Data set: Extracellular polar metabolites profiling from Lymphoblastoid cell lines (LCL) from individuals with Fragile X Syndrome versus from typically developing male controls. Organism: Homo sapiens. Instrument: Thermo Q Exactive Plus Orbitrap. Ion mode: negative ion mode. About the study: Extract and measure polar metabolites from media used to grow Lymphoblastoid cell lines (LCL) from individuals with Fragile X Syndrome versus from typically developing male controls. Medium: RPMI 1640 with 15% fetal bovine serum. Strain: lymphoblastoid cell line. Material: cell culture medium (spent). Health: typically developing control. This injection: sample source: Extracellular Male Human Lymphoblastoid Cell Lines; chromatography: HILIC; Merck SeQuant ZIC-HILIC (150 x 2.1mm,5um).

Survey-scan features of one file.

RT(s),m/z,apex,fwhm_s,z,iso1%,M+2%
811,98.023,3.4e5,13,-,-,-
811,150.066,2.2e5,12,-,-,-
811,225.089,7.5e4,9,-,-,-
811,117.020,6.9e4,9,-,-,-
811,132.019,6.0e4,4,-,-,-
811,232.084,5.3e4,9,-,-,-
811,143.035,5.2e4,7,-,-,-
811,162.030,5.2e4,23,-,-,-
812,96.976,1.4e5,9,-,-,-
812,135.894,7.2e4,61,-,-,-
815,187.119,1.3e5,25,-,-,-
821,117.927,4.1e5,19,-,-,-
823,136.050,4.3e5,15,-,-,-
823,92.024,4.1e5,15,-,-,-
823,134.035,4.1e5,25,1,9,-
823,121.051,4.0e5,25,-,-,-
823,98.023,3.9e5,23,-,-,-
823,157.051,3.8e5,15,-,-,-
823,163.062,3.7e5,25,-,-,-
823,82.028,3.6e5,39,-,-,-
823,133.051,3.2e5,15,-,-,-
823,159.067,3.2e5,15,-,-,-
823,175.062,2.9e5,15,-,-,-
823,107.024,2.8e5,15,-,-,-
823,82.040,2.8e5,64,-,-,-
823,108.019,2.7e5,7,-,-,-
823,124.050,2.4e5,25,-,-,-
823,147.067,2.3e5,25,-,-,-
823,150.066,2.3e5,13,-,-,-
823,93.008,2.3e5,7,-,-,-
823,149.046,2.1e5,12,-,-,-
823,110.035,2.0e5,25,-,-,-
823,162.066,1.9e5,25,-,-,-
823,187.062,1.9e5,25,-,-,-
823,160.051,1.8e5,15,-,-,-
823,125.034,1.7e5,15,-,-,-
823,202.073,1.7e5,16,-,-,-
823,146.035,1.6e5,25,-,-,-
823,177.077,1.5e5,15,-,-,-
823,146.071,1.5e5,25,-,-,-
